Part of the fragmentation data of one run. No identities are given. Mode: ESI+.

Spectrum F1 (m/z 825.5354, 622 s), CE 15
[184.075,64] | [323.706,53] | [422.251,43] | [475.578,46] | [519.651,44] | [571.587,59] | [660.903,69] | [691.799,46] | [709.095,47] | [721.481,45] | [734.575,45] | [736.120,44] | [745.108,44] | [749.703,44] | [752.805,55] | [766.801,47] | [767.480,82] | [767.497,56] | [775.470,81] | [783.423,44] | [791.594,51] | [801.260,56] | [807.820,100] | [810.719,56] | [815.087,57] | [817.741,79] | [822.993,52] | [825.532,99]

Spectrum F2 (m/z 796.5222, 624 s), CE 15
[86.095,2] | [89.061,1] | [133.083,2] | [162.957,3] | [184.073,7] | [548.532,2] | [575.503,3] | [578.986,2] | [584.862,2] | [619.787,2] | [631.635,2] | [673.394,2] | [701.034,2] | [721.720,1] | [724.719,1] | [735.665,2] | [737.449,44] | [738.450,20] | [739.442,3] | [739.463,6] | [760.709,2] | [766.811,1] | [770.690,1] | [782.893,2] | [783.109,2] | [785.684,2] | [786.157,1] | [796.524,100]

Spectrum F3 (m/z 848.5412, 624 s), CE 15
[423.244,5] | [461.291,7] | [575.501,22] | [597.484,29] | [598.490,20] | [606.257,6] | [717.855,5] | [721.465,11] | [721.481,14] | [722.477,11] | [780.550,100] | [781.549,37] | [781.565,9] | [782.553,5] | [782.566,12] | [791.491,5] | [797.661,10] | [800.488,6] | [801.002,7] | [813.940,5] | [815.771,5] | [820.511,5] | [825.359,5] | [829.349,5] | [831.934,6] | [836.301,6] | [848.545,9]

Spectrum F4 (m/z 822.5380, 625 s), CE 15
[89.059,63] | [184.074,85] | [452.166,42] | [502.666,47] | [538.564,45] | [546.339,39] | [558.018,41] | [588.621,68] | [640.141,41] | [716.421,43] | [727.789,44] | [739.949,50] | [749.744,89] | [753.651,40] | [754.527,43] | [759.048,49] | [763.245,39] | [764.475,50] | [779.494,48] | [791.213,58] | [799.859,40] | [800.476,71] | [806.176,41] | [811.526,53] | [815.548,40] | [815.695,61] | [820.922,100] | [822.546,95]

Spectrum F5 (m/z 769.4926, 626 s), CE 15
[86.096,7] | [146.981,11] | [184.074,100] | [185.077,7] | [452.286,8] | [454.283,8] | [499.280,8] | [526.336,11] | [529.316,8] | [535.071,8] | [559.834,8] | [597.488,12] | [615.119,8] | [637.039,11] | [646.442,7] | [659.390,8] | [694.424,8] | [709.259,14] | [721.465,9] | [726.660,7] | [737.722,9] | [742.435,12] | [742.711,7] | [756.668,8] | [758.567,19] | [759.288,11] | [759.584,9] | [767.465,8]

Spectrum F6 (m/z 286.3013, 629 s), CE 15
[73.051,4] | [114.097,3] | [116.108,7] | [117.110,6] | [130.121,3] | [131.125,4] | [186.829,3] | [205.102,3] | [245.091,2] | [269.057,4] | [286.301,100]

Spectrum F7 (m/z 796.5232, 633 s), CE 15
[86.096,5] | [89.060,4] | [184.076,36] | [302.207,3] | [444.952,4] | [553.672,4] | [575.500,3] | [613.525,3] | [638.905,5] | [669.408,5] | [675.029,3] | [685.418,5] | [725.235,4] | [737.448,32] | [738.456,23] | [739.439,6] | [739.456,13] | [764.208,5] | [765.968,4] | [768.695,5] | [775.957,3] | [781.552,3] | [781.996,3] | [784.751,3] | [785.492,7] | [787.895,3] | [794.993,5] | [796.522,100]

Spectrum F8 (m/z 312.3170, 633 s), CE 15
[69.064,14] | [72.045,20] | [73.051,26] | [95.088,12] | [97.010,16] | [109.074,13] | [109.104,18] | [139.912,13] | [146.102,12] | [157.105,17] | [157.142,13] | [159.105,19] | [163.103,17] | [186.038,17] | [188.056,19] | [198.037,23] | [218.006,51] | [218.012,79] | [230.011,12] | [231.020,100] | [239.208,23] | [244.022,31] | [244.029,26] | [253.854,21] | [295.212,35] | [312.318,38]

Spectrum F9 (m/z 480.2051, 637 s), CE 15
[67.057,4] | [79.056,5] | [87.027,7] | [101.039,6] | [131.084,4] | [137.041,7] | [157.105,8] | [168.092,4] | [189.161,4] | [195.177,3] | [207.122,3] | [222.114,7] | [223.113,3] | [225.131,11] | [225.136,3] | [253.157,4] | [262.145,3] | [273.268,3] | [295.208,100] | [296.211,17] | [297.208,3] | [313.220,25] | [314.224,12] | [383.259,3] | [421.301,5] | [421.313,5] | [450.086,3] | [472.708,4]

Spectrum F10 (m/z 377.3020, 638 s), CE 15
[93.073,6] | [120.079,10] | [124.090,13] | [164.032,4] | [164.063,6] | [167.992,7] | [173.131,4] | [178.081,7] | [253.146,8] | [323.242,10] | [326.792,10] | [331.170,16] | [350.194,6] | [367.086,7] | [370.051,10] | [377.305,100]

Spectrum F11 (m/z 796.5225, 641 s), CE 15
[86.097,5] | [125.002,5] | [184.075,45] | [437.283,3] | [602.375,3] | [663.274,4] | [665.402,4] | [673.509,8] | [674.520,3] | [690.421,3] | [709.434,4] | [737.436,12] | [737.458,19] | [738.440,9] | [738.454,18] | [738.952,4] | [739.452,10] | [741.003,3] | [759.180,3] | [764.686,3] | [775.299,3] | [781.735,4] | [783.771,4] | [784.177,5] | [785.486,4] | [785.692,5] | [796.519,100]

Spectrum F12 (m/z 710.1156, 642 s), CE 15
[193.130,61] | [311.014,69] | [335.193,54] | [377.207,61] | [416.750,61] | [424.914,69] | [447.947,55] | [450.263,93] | [456.120,75] | [479.315,63] | [509.654,60] | [544.286,57] | [548.835,56] | [555.345,55] | [600.708,70] | [607.379,57] | [635.893,56] | [637.057,100] | [637.383,54] | [644.404,60] | [646.297,75] | [665.421,70] | [680.745,66] | [682.919,79] | [687.470,60] | [688.262,86] | [695.132,67] | [697.441,95]

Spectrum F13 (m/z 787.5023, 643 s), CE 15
[86.096,10] | [89.061,4] | [125.002,6] | [184.074,100] | [185.069,5] | [185.078,9] | [186.077,5] | [448.767,4] | [506.713,4] | [552.670,4] | [564.839,3] | [565.958,4] | [601.876,7] | [607.512,4] | [647.400,3] | [658.841,3] | [661.913,3] | [682.618,4] | [691.429,5] | [748.458,3] | [751.163,4] | [762.640,4] | [763.221,4] | [771.449,4] | [776.106,9] | [780.349,6] | [781.711,4] | [784.582,3]

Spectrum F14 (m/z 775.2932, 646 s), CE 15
[184.073,100] | [441.277,42] | [467.789,35] | [475.544,36] | [503.573,35] | [511.098,42] | [521.815,37] | [558.323,43] | [581.869,30] | [606.133,34] | [633.532,34] | [650.590,31] | [678.195,48] | [678.231,41] | [731.341,44] | [738.199,44] | [747.462,51] | [748.142,42] | [759.740,40] | [760.752,40] | [762.992,47] | [763.529,73] | [765.302,44] | [773.487,32] | [775.296,57]

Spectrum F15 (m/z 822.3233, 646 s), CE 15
[59.985,21] | [133.086,21] | [184.075,53] | [199.098,20] | [345.222,20] | [431.262,23] | [500.307,20] | [654.417,48] | [708.189,22] | [754.486,24] | [763.468,100] | [764.470,55] | [765.490,64] | [797.114,22] | [800.499,30] | [807.568,19] | [808.714,31] | [809.339,23] | [811.383,29] | [811.511,30] | [820.638,19] | [820.701,30] | [820.717,27]

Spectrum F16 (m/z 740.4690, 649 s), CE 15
[294.008,49] | [334.218,46] | [384.774,55] | [389.213,46] | [448.915,50] | [490.293,44] | [497.987,56] | [499.048,46] | [519.299,69] | [522.825,51] | [531.486,100] | [558.702,44] | [565.308,57] | [585.285,44] | [588.011,56] | [606.711,74] | [635.395,81] | [641.774,48] | [655.398,50] | [665.598,78] | [679.832,69] | [685.446,49] | [716.490,69] | [722.453,44] | [726.452,79] | [734.132,69] | [737.978,50] | [738.654,61]

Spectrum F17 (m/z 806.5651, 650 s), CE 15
[89.060,11] | [184.072,11] | [321.398,7] | [427.766,7] | [523.062,8] | [524.535,6] | [539.358,6] | [544.342,5] | [601.521,11] | [623.487,17] | [623.503,59] | [624.490,7] | [624.504,32] | [625.505,13] | [665.305,5] | [730.455,6] | [747.473,9] | [747.489,28] | [747.509,10] | [748.496,24] | [749.507,15] | [755.230,7] | [761.968,5] | [780.327,5] | [787.460,6] | [796.655,6] | [806.565,100]

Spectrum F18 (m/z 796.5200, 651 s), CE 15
[86.098,38] | [89.059,17] | [109.102,19] | [125.001,22] | [184.073,100] | [257.133,17] | [456.274,18] | [490.303,21] | [563.855,20] | [569.359,30] | [584.758,18] | [597.787,20] | [626.721,35] | [630.724,16] | [650.656,16] | [673.506,57] | [675.680,17] | [680.992,15] | [716.938,32] | [722.522,15] | [737.449,57] | [737.461,56] | [738.442,16] | [738.459,99] | [763.719,15] | [772.882,18] | [775.962,28] | [786.129,16]

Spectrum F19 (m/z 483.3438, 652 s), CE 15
[423.322,100] | [424.327,30] | [425.328,4] | [483.344,38]

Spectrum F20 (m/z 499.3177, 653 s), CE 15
[134.098,9] | [150.999,12] | [193.038,6] | [220.053,7] | [237.082,14] | [238.085,25] | [239.090,9] | [245.223,7] | [247.218,12] | [259.920,17] | [296.142,12] | [310.373,7] | [374.212,8] | [389.068,8] | [398.197,9] | [412.434,11] | [416.420,10] | [434.264,11] | [436.896,18] | [442.277,12] | [444.854,28] | [450.825,10] | [458.185,8] | [461.372,21] | [474.922,7] | [488.322,42] | [490.984,10] | [499.316,100]

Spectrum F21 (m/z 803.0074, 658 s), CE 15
[146.983,48] | [184.071,33] | [404.427,25] | [409.758,22] | [437.279,27] | [527.369,28] | [612.394,23] | [617.885,22] | [623.503,75] | [634.397,23] | [665.739,27] | [673.417,40] | [681.384,24] | [699.800,22] | [701.693,25] | [727.773,48] | [732.212,35] | [735.459,42] | [740.495,22] | [745.162,34] | [747.488,100] | [747.506,37] | [768.942,23] | [770.305,36] | [781.204,22] | [786.607,32] | [790.004,24] | [794.333,29]

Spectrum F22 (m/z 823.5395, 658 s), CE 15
[322.970,20] | [509.838,22] | [545.653,28] | [573.355,20] | [598.380,23] | [602.369,39] | [626.060,20] | [639.424,23] | [639.476,20] | [657.071,21] | [674.149,22] | [687.756,19] | [746.471,42] | [755.558,24] | [763.469,40] | [764.471,21] | [765.488,29] | [778.742,28] | [790.489,25] | [795.524,25] | [797.967,19] | [807.921,25] | [807.990,19] | [809.105,60] | [809.882,58] | [814.277,25] | [821.771,61] | [823.536,100]

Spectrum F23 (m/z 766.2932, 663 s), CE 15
[184.075,100] | [275.326,34] | [468.281,36] | [482.316,50] | [517.591,51] | [608.073,50] | [643.397,47] | [646.151,39] | [671.214,42] | [672.049,31] | [677.418,56] | [706.132,41] | [714.449,35] | [728.461,34] | [731.214,58] | [741.865,31] | [743.464,31] | [747.933,31] | [752.229,51] | [753.055,66] | [755.948,40] | [757.213,30] | [757.610,51] | [761.623,31] | [764.300,47] | [764.477,62] | [764.675,35] | [766.302,91]

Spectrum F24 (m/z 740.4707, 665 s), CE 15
[368.237,59] | [454.273,45] | [464.303,44] | [471.552,40] | [481.300,38] | [504.926,86] | [517.508,69] | [552.306,52] | [585.362,52] | [626.733,41] | [635.793,60] | [672.072,47] | [682.797,41] | [685.571,73] | [691.624,100] | [715.042,51] | [718.448,40] | [726.834,50] | [728.783,49] | [729.024,49] | [729.848,71] | [730.207,44] | [730.244,42] | [731.304,70] | [734.804,66] | [738.441,47] | [738.633,95] | [740.466,61]

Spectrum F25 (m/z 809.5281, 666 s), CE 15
[184.074,100] | [408.260,18] | [555.370,15] | [576.682,22] | [586.841,15] | [616.929,13] | [625.521,15] | [625.568,13] | [672.438,14] | [678.778,14] | [732.145,23] | [754.139,15] | [756.280,17] | [758.155,16] | [762.685,17] | [774.507,13] | [788.754,17] | [792.740,17] | [792.759,23] | [792.864,18] | [793.688,20] | [796.908,17] | [799.168,14] | [799.904,13] | [804.143,13] | [806.899,14] | [809.529,32]

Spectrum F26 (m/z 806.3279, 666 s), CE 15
[184.072,33] | [358.666,47] | [423.272,30] | [445.299,23] | [466.361,31] | [606.141,35] | [607.254,25] | [623.502,100] | [624.510,33] | [625.500,23] | [626.324,22] | [704.967,30] | [709.451,32] | [713.453,35] | [716.708,28] | [747.482,47] | [747.498,54] | [748.239,29] | [748.496,29] | [749.498,22] | [764.698,35] | [779.282,39] | [784.979,26] | [789.294,37] | [797.091,33] | [800.130,67] | [803.858,46] | [804.767,63]

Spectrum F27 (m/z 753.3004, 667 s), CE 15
[89.060,100] | [280.197,69] | [297.195,68] | [362.888,73] | [452.367,56] | [474.295,60] | [484.295,72] | [496.189,70] | [604.379,66] | [622.397,63] | [645.201,87] | [646.063,57] | [653.584,66] | [674.566,88] | [686.942,66] | [703.106,65] | [729.954,70] | [740.658,57] | [741.259,80] | [741.903,63] | [744.318,59] | [749.269,79] | [751.738,74]

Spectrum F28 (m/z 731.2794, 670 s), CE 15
[98.953,32] | [133.086,30] | [156.076,29] | [287.865,38] | [297.790,41] | [345.219,71] | [374.228,75] | [461.311,46] | [508.505,59] | [525.415,29] | [542.368,52] | [546.853,43] | [556.423,48] | [576.841,30] | [583.350,37] | [602.138,68] | [602.606,62] | [605.381,34] | [612.895,38] | [644.730,42] | [647.417,32] | [694.565,30] | [703.159,100] | [710.460,39] | [713.453,44] | [715.425,36] | [725.964,70] | [729.571,37]

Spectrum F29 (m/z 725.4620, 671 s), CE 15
[89.058,80] | [103.075,63] | [151.084,85] | [217.822,48] | [426.263,59] | [427.762,61] | [461.259,100] | [464.956,70] | [475.322,62] | [500.360,70] | [504.980,48] | [505.324,56] | [519.980,89] | [525.971,75] | [542.493,93] | [548.592,54] | [574.019,55] | [583.866,63] | [614.386,56] | [666.404,59] | [666.483,86] | [667.485,74] | [708.683,100] | [714.462,72] | [714.665,58] | [717.619,46] | [723.453,46] | [725.452,86]

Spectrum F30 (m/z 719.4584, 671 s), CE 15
[59.051,20] | [70.077,20] | [87.046,36] | [126.891,24] | [133.085,26] | [199.097,37] | [257.136,25] | [336.231,23] | [359.212,69] | [379.255,20] | [388.218,44] | [430.274,36] | [498.281,32] | [514.078,46] | [514.311,38] | [543.977,43] | [549.540,32] | [553.022,74] | [565.225,27] | [577.354,31] | [577.717,24] | [597.487,25] | [617.749,100] | [619.406,31] | [651.155,52] | [702.599,26] | [705.435,21] | [707.964,26]

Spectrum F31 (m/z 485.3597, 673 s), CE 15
[139.077,1] | [283.212,1] | [326.103,1] | [365.431,1] | [425.347,1] | [485.359,100]

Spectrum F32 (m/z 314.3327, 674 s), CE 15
[100.077,3] | [100.118,2] | [116.108,5] | [166.120,2] | [173.113,3] | [188.120,3] | [213.103,2] | [226.787,2] | [251.830,2] | [257.228,2] | [270.019,2] | [276.092,3] | [290.780,2] | [299.105,2] | [314.333,100]

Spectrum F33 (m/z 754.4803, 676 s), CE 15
[184.080,60] | [269.825,39] | [410.505,100] | [433.945,49] | [533.931,44] | [563.590,78] | [564.104,72] | [608.066,42] | [611.523,47] | [615.567,82] | [618.596,51] | [633.109,40] | [637.869,46] | [666.159,45] | [695.598,77] | [705.089,50] | [719.046,65] | [721.876,42] | [726.709,65] | [734.601,40] | [734.929,41] | [735.954,50] | [740.881,41] | [741.487,41] | [743.668,56] | [749.141,50] | [752.877,48] | [754.476,48]

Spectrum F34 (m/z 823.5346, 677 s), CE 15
[109.075,41] | [448.263,39] | [526.347,41] | [536.833,52] | [551.611,38] | [562.359,68] | [577.117,44] | [596.036,63] | [612.393,40] | [629.900,40] | [635.233,41] | [656.719,55] | [734.454,39] | [746.846,54] | [756.818,45] | [763.468,72] | [772.978,100] | [789.490,56] | [790.888,54] | [804.003,43] | [808.523,57] | [808.891,45] | [810.493,40] | [811.926,91] | [814.177,41] | [821.388,76] | [821.460,49]

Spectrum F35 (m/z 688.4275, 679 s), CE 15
[87.045,43] | [147.082,33] | [401.252,36] | [446.297,37] | [463.281,47] | [466.923,82] | [474.202,40] | [479.278,51] | [482.319,44] | [495.317,40] | [523.306,48] | [523.325,43] | [533.330,100] | [533.808,35] | [549.165,49] | [549.920,53] | [553.991,39] | [554.606,40] | [562.671,46] | [570.345,39] | [571.953,53] | [584.456,46] | [618.181,34] | [620.411,37] | [664.891,44] | [668.943,79] | [675.192,65] | [686.921,34]

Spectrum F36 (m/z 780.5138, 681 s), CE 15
[146.983,42] | [184.074,49] | [189.105,34] | [321.864,28] | [341.218,39] | [402.243,32] | [404.000,29] | [597.485,39] | [598.492,27] | [634.890,41] | [656.733,29] | [679.684,30] | [706.681,41] | [716.150,42] | [721.467,100] | [721.481,59] | [722.456,26] | [722.479,46] | [728.466,34] | [732.478,26] | [756.091,46] | [759.228,31] | [763.513,29] | [767.490,30] | [768.313,32] | [770.320,46] | [778.889,30] | [780.509,47]

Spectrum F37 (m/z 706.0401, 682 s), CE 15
[173.098,31] | [184.073,38] | [219.011,38] | [282.175,30] | [410.257,31] | [412.784,35] | [422.268,36] | [470.796,43] | [488.597,34] | [519.330,50] | [551.327,59] | [567.674,50] | [608.385,42] | [630.904,34] | [639.493,100] | [640.499,57] | [645.810,52] | [647.962,41] | [651.066,34] | [654.664,40] | [679.417,41] | [682.596,34] | [689.895,38] | [693.107,35] | [704.108,31] | [704.275,38] | [704.504,48] | [706.039,37]

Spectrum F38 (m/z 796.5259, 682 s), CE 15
[184.074,56] | [201.164,45] | [277.846,35] | [349.723,33] | [403.239,48] | [469.286,41] | [478.476,60] | [523.674,48] | [537.313,32] | [542.655,31] | [571.366,44] | [573.348,38] | [602.361,30] | [604.890,33] | [609.654,42] | [614.986,39] | [646.191,35] | [647.880,31] | [712.686,32] | [724.791,56] | [737.247,37] | [737.456,33] | [737.472,31] | [749.138,33] | [761.574,35] | [766.848,48] | [770.153,43] | [796.532,100]

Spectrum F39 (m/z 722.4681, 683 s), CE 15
[89.060,46] | [131.112,41] | [241.141,41] | [293.169,54] | [316.939,50] | [421.251,53] | [474.556,67] | [495.299,50] | [497.065,47] | [499.297,63] | [534.322,42] | [542.491,93] | [559.541,44] | [572.859,40] | [577.612,43] | [578.356,69] | [579.998,41] | [640.897,58] | [642.384,40] | [648.139,51] | [655.484,46] | [659.418,100] | [674.213,44] | [686.237,46] | [689.441,59] | [707.955,59] | [714.064,95] | [714.980,41]

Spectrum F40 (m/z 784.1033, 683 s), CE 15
[86.096,6] | [125.001,7] | [184.074,100] | [283.261,10] | [391.230,5] | [540.575,4] | [548.331,5] | [563.334,4] | [591.705,5] | [608.107,4] | [615.182,5] | [627.789,4] | [641.751,4] | [646.195,6] | [653.746,4] | [666.753,5] | [668.082,4] | [714.173,7] | [714.735,6] | [737.581,4] | [739.790,4] | [741.954,5] | [745.716,9] | [749.254,5] | [752.845,4] | [758.882,4] | [762.801,4] | [767.484,5]

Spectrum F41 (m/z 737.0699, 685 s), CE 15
[65.934,38] | [89.060,49] | [156.851,30] | [198.838,31] | [212.830,30] | [411.229,34] | [435.259,30] | [452.284,29] | [486.274,28] | [490.049,33] | [598.701,30] | [599.274,65] | [619.904,33] | [633.784,37] | [655.429,28] | [659.110,29] | [667.416,56] | [680.434,45] | [691.827,40] | [699.946,73] | [700.932,51] | [711.630,62] | [718.955,52] | [723.644,59] | [728.798,100] | [729.704,33] | [731.312,38] | [734.064,43]

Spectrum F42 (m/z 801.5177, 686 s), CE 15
[86.098,24] | [101.098,29] | [146.984,24] | [173.871,21] | [184.073,100] | [215.137,21] | [310.730,28] | [404.228,22] | [434.796,44] | [480.795,29] | [510.319,25] | [581.878,21] | [603.197,26] | [618.939,27] | [644.787,22] | [666.412,24] | [731.467,21] | [739.628,21] | [753.501,25] | [753.896,41] | [755.201,21] | [756.499,44] | [762.484,24] | [768.484,25] | [771.917,32] | [773.149,61] | [782.234,43] | [785.285,43]

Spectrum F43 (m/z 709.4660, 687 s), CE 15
[111.007,47] | [388.743,45] | [442.280,63] | [445.762,35] | [463.546,59] | [481.284,37] | [489.955,49] | [495.263,100] | [527.328,48] | [542.749,34] | [551.338,67] | [563.347,43] | [577.757,50] | [577.817,34] | [586.751,50] | [592.062,41] | [600.387,35] | [625.645,84] | [627.372,52] | [631.389,33] | [637.387,41] | [640.442,36] | [651.145,50] | [674.761,36] | [682.932,51] | [686.417,35] | [698.416,49] | [699.461,34]

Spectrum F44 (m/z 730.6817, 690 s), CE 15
[325.124,54] | [371.234,36] | [425.474,33] | [464.300,34] | [471.185,34] | [526.823,52] | [531.229,35] | [608.853,38] | [616.387,60] | [634.391,44] | [641.730,55] | [651.401,38] | [657.421,69] | [665.886,77] | [691.175,39] | [693.223,35] | [694.421,41] | [695.456,38] | [701.683,100] | [702.953,43] | [704.764,36] | [705.440,35] | [708.288,52] | [717.263,44] | [721.604,40] | [721.871,68] | [722.820,37] | [729.127,42]

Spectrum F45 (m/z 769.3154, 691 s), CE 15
[184.070,43] | [184.076,74] | [222.124,27] | [341.791,23] | [364.233,39] | [398.435,26] | [402.257,33] | [417.246,37] | [418.263,27] | [548.663,52] | [550.643,42] | [557.743,100] | [602.205,31] | [617.225,31] | [626.404,33] | [643.301,29] | [646.072,39] | [651.219,30] | [672.561,26] | [709.479,36] | [711.956,34] | [724.445,34] | [752.241,26] | [752.768,26] | [753.620,72] | [754.472,23] | [755.876,31] | [758.298,35]

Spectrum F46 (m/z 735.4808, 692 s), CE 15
[157.822,60] | [398.856,40] | [431.259,49] | [466.570,38] | [468.795,46] | [471.045,60] | [491.303,45] | [498.967,56] | [512.265,62] | [518.791,48] | [519.816,66] | [540.335,43] | [549.668,100] | [591.375,47] | [619.718,57] | [627.511,41] | [662.656,43] | [664.814,93] | [666.199,70] | [680.797,40] | [683.422,45] | [704.265,52] | [709.541,57] | [710.458,92] | [713.782,100] | [717.690,51] | [727.471,49] | [735.474,65]

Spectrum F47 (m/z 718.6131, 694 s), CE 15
[127.041,36] | [184.070,43] | [350.994,43] | [361.402,36] | [386.874,40] | [423.775,61] | [433.265,43] | [450.807,46] | [455.935,38] | [456.656,60] | [513.365,42] | [531.733,46] | [539.653,44] | [558.852,45] | [566.348,74] | [585.876,46] | [593.617,59] | [603.901,36] | [619.569,100] | [636.907,80] | [649.424,49] | [654.667,37] | [670.418,39] | [676.413,58] | [676.714,54] | [679.121,68] | [689.453,46] | [716.261,43]

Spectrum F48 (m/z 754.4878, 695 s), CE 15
[55.055,51] | [184.074,100] | [191.131,46] | [207.247,47] | [215.146,50] | [275.056,76] | [279.271,79] | [432.164,58] | [506.290,60] | [510.848,66] | [532.626,81] | [539.630,62] | [543.343,69] | [555.597,62] | [555.972,47] | [563.184,56] | [656.506,67] | [680.419,50] | [683.782,61] | [685.426,67] | [700.107,60] | [705.952,62] | [710.174,74] | [711.463,87] | [713.134,57] | [729.440,66] | [748.714,50] | [754.484,99]

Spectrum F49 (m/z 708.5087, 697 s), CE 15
[327.076,13] | [383.140,21] | [384.142,6] | [439.202,48] | [440.205,21] | [441.207,2] | [495.264,100] | [496.267,31] | [497.277,3] | [519.318,2] | [551.326,58] | [552.331,21] | [553.326,2] | [607.389,46] | [608.392,21] | [609.386,2] | [663.452,67] | [664.453,32] | [665.442,3] | [665.456,7] | [708.511,6]

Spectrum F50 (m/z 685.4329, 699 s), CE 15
[87.046,1] | [671.447,1] | [685.433,100]

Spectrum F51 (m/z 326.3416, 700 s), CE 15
[93.032,8] | [95.049,5] | [117.115,8] | [151.054,16] | [152.062,36] | [153.070,58] | [168.058,54] | [169.062,14] | [183.057,10] | [187.034,14] | [205.045,5] | [215.019,15] | [215.023,23] | [224.998,7] | [227.085,7] | [228.088,4] | [228.094,19] | [229.103,15] | [230.104,23] | [233.038,39] | [234.044,8] | [241.140,8] | [251.045,16] | [251.053,6] | [252.051,5] | [291.059,10] | [326.339,77] | [326.345,100]

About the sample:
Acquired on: Waters SYNAPT G2-S
